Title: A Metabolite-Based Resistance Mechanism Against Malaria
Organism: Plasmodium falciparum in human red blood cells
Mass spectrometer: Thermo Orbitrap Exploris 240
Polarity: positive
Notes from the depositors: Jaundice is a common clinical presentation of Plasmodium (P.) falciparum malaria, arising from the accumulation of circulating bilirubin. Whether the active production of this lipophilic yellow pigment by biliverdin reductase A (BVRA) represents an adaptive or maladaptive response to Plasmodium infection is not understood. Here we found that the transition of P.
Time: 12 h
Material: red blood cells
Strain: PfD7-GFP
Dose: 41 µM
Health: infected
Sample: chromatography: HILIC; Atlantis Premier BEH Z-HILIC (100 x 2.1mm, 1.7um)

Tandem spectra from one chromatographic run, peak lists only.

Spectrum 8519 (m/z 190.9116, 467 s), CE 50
<peaks>
69.3107 (841)
82.0909 (999)
174.2802 (932)
</peaks>

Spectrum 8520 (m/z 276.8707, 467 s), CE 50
<peaks>
65.0950 (887)
65.3340 (917)
85.1898 (869)
85.3618 (867)
93.1812 (999)
</peaks>

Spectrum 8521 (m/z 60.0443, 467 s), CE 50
<peaks>
43.0178 (340)
60.0443 (999)
</peaks>

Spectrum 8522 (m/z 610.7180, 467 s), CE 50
<peaks>
73.6035 (650)
109.0739 (588)
121.7973 (643)
122.9250 (999)
141.3986 (592)
243.3851 (726)
</peaks>

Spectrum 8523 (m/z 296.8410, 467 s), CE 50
<peaks>
142.4883 (947)
291.3249 (999)
</peaks>

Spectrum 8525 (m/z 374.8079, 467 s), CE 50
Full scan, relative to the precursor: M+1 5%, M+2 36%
<peaks>
60.4720 (89)
74.7987 (77)
101.2065 (74)
104.9014 (75)
108.6578 (83)
122.9244 (999)
137.1879 (69)
206.8852 (88)
</peaks>

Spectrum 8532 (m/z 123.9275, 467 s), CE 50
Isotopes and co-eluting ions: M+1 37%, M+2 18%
<peaks>
41.2190 (892)
47.0033 (911)
50.0829 (942)
62.2414 (984)
67.5168 (999)
85.5457 (916)
</peaks>

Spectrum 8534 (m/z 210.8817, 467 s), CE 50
<peaks>
48.3672 (945)
55.9523 (791)
68.1130 (814)
146.4283 (881)
151.3534 (999)
</peaks>

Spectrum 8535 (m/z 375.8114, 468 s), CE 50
<peaks>
60.0619 (903)
85.0815 (863)
104.9538 (937)
118.0456 (999)
176.8715 (952)
205.0015 (895)
</peaks>

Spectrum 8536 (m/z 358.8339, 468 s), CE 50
<peaks>
54.2067 (978)
58.5729 (984)
220.8911 (997)
302.1216 (999)
</peaks>

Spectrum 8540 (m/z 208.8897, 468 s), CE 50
<peaks>
61.0742 (222)
86.0839 (209)
116.8803 (217)
122.9249 (441)
124.9228 (999)
145.1257 (244)
</peaks>

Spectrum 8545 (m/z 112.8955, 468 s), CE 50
<peaks>
70.0651 (999)
96.0810 (930)
112.8957 (854)
</peaks>

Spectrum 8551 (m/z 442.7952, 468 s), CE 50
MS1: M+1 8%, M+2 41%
<peaks>
51.1923 (480)
90.6697 (496)
98.0875 (530)
122.9250 (999)
237.5246 (531)
</peaks>

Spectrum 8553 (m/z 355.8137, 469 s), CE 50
<peaks>
53.0520 (501)
87.0327 (627)
122.9251 (999)
166.0666 (670)
</peaks>

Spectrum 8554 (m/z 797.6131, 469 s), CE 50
<peaks>
96.2889 (920)
99.4744 (949)
119.5086 (883)
122.9245 (952)
263.9437 (999)
321.7282 (973)
</peaks>

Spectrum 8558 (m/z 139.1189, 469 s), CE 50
<peaks>
44.0062 (71)
70.0652 (80)
92.1100 (317)
98.0961 (117)
139.1227 (999)
</peaks>

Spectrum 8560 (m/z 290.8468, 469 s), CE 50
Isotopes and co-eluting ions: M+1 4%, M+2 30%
<peaks>
122.9244 (999)
</peaks>

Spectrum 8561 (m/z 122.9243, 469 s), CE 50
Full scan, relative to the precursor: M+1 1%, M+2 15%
<peaks>
41.9026 (278)
76.0943 (999)
80.0496 (686)
118.9280 (261)
122.9249 (641)
</peaks>

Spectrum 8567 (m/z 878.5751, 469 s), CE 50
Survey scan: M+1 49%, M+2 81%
<peaks>
122.9245 (999)
206.8858 (726)
290.1005 (103)
290.8478 (362)
663.6407 (99)
762.4708 (109)
</peaks>

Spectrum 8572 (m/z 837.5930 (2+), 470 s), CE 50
<peaks>
228.4366 (826)
451.6473 (886)
809.4897 (999)
</peaks>

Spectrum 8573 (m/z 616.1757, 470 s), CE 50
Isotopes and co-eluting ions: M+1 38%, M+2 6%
<peaks>
127.0107 (71)
160.8585 (72)
432.1614 (110)
483.1288 (179)
497.1422 (487)
497.7670 (99)
498.1508 (910)
557.1612 (842)
616.1762 (999)
</peaks>

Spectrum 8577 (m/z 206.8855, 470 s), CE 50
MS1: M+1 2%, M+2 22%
<peaks>
55.3685 (74)
56.3447 (78)
62.3070 (72)
122.9246 (999)
146.3802 (83)
</peaks>

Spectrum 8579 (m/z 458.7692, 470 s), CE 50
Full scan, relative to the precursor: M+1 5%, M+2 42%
<peaks>
52.8577 (61)
66.1846 (52)
81.5154 (55)
122.9243 (999)
132.5842 (56)
147.1019 (56)
182.5139 (57)
206.8869 (170)
</peaks>

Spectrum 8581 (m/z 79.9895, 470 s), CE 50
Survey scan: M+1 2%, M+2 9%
<peaks>
41.4990 (846)
49.6977 (884)
51.6829 (999)
54.7308 (907)
</peaks>

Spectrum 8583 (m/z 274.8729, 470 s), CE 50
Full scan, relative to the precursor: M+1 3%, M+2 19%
<peaks>
122.9249 (999)
132.7120 (269)
192.8862 (298)
226.0397 (284)
</peaks>

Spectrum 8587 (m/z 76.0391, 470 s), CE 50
<peaks>
46.8347 (554)
51.6116 (462)
53.4258 (484)
54.8188 (452)
76.0393 (999)
</peaks>

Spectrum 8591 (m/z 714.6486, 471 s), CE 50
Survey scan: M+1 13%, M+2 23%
<peaks>
75.3900 (939)
97.4051 (926)
113.6310 (786)
352.0387 (900)
665.9429 (999)
</peaks>

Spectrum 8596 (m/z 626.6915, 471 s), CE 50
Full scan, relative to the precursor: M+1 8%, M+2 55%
<peaks>
94.0708 (308)
94.0992 (209)
122.9246 (999)
155.8648 (212)
201.1841 (242)
206.8853 (549)
290.8482 (231)
519.4908 (239)
</peaks>

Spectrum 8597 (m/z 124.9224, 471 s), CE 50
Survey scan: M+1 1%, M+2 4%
<peaks>
40.9612 (999)
49.4091 (266)
67.5193 (310)
68.1993 (318)
</peaks>

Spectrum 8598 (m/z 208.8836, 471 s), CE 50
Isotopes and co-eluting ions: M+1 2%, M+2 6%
<peaks>
56.7683 (733)
59.8588 (896)
61.7432 (871)
64.2871 (858)
72.3302 (774)
86.6174 (791)
105.8114 (894)
116.7754 (832)
124.9225 (999)
131.1896 (803)
193.4919 (859)
</peaks>

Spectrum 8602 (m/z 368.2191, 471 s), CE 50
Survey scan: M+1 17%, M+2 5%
<peaks>
52.0164 (999)
74.9881 (917)
93.9952 (862)
235.2065 (942)
</peaks>

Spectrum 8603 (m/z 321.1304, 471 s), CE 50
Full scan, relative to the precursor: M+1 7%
<peaks>
159.2672 (999)
262.6464 (965)
</peaks>

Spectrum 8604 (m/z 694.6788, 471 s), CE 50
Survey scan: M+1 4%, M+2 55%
<peaks>
94.2361 (569)
108.8091 (400)
122.9248 (999)
206.8871 (461)
357.4757 (410)
</peaks>

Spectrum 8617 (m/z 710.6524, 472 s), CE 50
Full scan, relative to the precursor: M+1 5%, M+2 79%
<peaks>
94.5194 (599)
122.9250 (999)
200.4350 (521)
223.0428 (524)
270.5660 (565)
</peaks>

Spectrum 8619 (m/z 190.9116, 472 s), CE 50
<peaks>
44.2623 (767)
64.1002 (999)
</peaks>

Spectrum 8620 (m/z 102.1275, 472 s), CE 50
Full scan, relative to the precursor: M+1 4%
<peaks>
47.0644 (102)
102.1275 (999)
</peaks>

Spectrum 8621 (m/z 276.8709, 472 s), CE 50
<peaks>
124.9222 (999)
148.1341 (853)
153.0760 (903)
</peaks>

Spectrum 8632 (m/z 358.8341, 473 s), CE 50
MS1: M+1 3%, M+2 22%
<peaks>
80.8176 (697)
122.9248 (999)
220.9472 (631)
274.1165 (677)
</peaks>

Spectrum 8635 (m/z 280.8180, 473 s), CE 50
<peaks>
71.9608 (410)
85.0962 (388)
112.8958 (999)
159.1922 (393)
178.1242 (421)
</peaks>

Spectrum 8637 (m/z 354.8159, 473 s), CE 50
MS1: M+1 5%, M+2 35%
<peaks>
57.9286 (995)
91.0903 (915)
123.9042 (999)
152.1148 (935)
</peaks>

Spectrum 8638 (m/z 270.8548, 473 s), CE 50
<peaks>
59.7852 (856)
64.2318 (889)
76.0605 (837)
93.5440 (927)
213.6973 (999)
</peaks>

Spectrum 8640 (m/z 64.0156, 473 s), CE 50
<peaks>
40.7904 (842)
40.9889 (893)
41.7842 (836)
42.5365 (857)
46.3317 (780)
46.5993 (943)
48.0086 (795)
49.7184 (945)
50.8114 (825)
51.4519 (912)
52.9884 (776)
53.2114 (888)
55.1675 (929)
55.1864 (999)
55.2527 (907)
59.1243 (852)
59.4081 (807)
59.9783 (773)
60.7029 (771)
</peaks>

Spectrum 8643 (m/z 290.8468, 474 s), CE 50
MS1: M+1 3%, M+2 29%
<peaks>
52.8562 (108)
56.8037 (113)
59.7021 (105)
122.9246 (999)
</peaks>

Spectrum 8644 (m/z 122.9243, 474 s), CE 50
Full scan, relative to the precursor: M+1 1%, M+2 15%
<peaks>
47.7906 (221)
55.5976 (235)
57.3857 (230)
69.1852 (255)
72.4129 (231)
73.3063 (216)
73.6071 (232)
73.6509 (255)
76.0943 (999)
78.2246 (250)
80.0494 (772)
106.7783 (206)
112.5086 (222)
116.5782 (272)
</peaks>

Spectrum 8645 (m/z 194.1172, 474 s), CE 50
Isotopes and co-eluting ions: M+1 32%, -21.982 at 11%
<peaks>
58.0650 (270)
107.0492 (251)
135.0440 (999)
194.1174 (458)
</peaks>

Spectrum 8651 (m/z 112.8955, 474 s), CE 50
<peaks>
42.0339 (176)
55.9679 (152)
70.0652 (848)
96.0807 (999)
</peaks>

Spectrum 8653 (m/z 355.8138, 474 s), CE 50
<peaks>
144.8345 (856)
185.1266 (999)
241.7473 (849)
</peaks>

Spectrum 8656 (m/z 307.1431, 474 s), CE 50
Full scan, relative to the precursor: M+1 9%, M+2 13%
<peaks>
50.6983 (522)
61.7027 (531)
114.9365 (562)
151.4748 (563)
214.9879 (548)
261.1392 (999)
</peaks>

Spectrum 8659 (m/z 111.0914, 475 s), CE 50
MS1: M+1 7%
<peaks>
70.0651 (194)
111.0916 (999)
</peaks>

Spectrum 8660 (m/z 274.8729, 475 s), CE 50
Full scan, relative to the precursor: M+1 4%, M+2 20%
<peaks>
51.9021 (232)
61.8776 (248)
68.0353 (216)
122.9247 (999)
154.5167 (204)
</peaks>

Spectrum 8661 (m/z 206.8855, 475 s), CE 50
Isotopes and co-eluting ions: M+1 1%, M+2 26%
<peaks>
77.6266 (454)
94.6099 (482)
103.7643 (559)
122.9247 (999)
185.6320 (504)
</peaks>

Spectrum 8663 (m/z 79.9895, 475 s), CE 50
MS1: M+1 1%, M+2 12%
<peaks>
40.7848 (999)
45.4148 (920)
64.9760 (899)
77.3613 (841)
</peaks>

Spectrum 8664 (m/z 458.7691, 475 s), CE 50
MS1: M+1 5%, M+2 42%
<peaks>
70.9436 (559)
122.9244 (999)
336.9896 (624)
402.1048 (619)
</peaks>

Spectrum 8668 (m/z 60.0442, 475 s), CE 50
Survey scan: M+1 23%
<peaks>
42.0338 (22)
43.0178 (358)
60.0443 (999)
</peaks>

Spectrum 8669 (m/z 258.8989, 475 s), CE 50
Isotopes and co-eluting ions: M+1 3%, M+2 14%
<peaks>
50.3209 (846)
62.4644 (999)
84.0555 (833)
92.6910 (817)
223.6916 (798)
</peaks>

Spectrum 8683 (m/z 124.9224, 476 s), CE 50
<peaks>
40.9612 (999)
107.0605 (695)
</peaks>

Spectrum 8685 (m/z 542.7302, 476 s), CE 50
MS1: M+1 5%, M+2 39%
<peaks>
67.2622 (370)
75.1398 (359)
122.9244 (999)
139.3385 (389)
162.2241 (363)
</peaks>

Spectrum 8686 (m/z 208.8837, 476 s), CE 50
<peaks>
53.4376 (771)
62.2168 (820)
75.6351 (999)
82.4920 (828)
94.6351 (964)
175.6566 (951)
</peaks>

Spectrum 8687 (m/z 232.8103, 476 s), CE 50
<peaks>
60.0547 (952)
89.9541 (899)
166.0456 (999)
178.9924 (930)
</peaks>

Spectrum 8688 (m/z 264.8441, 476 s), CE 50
<peaks>
112.8957 (999)
114.1317 (455)
122.0723 (682)
170.1277 (446)
248.1764 (430)
</peaks>
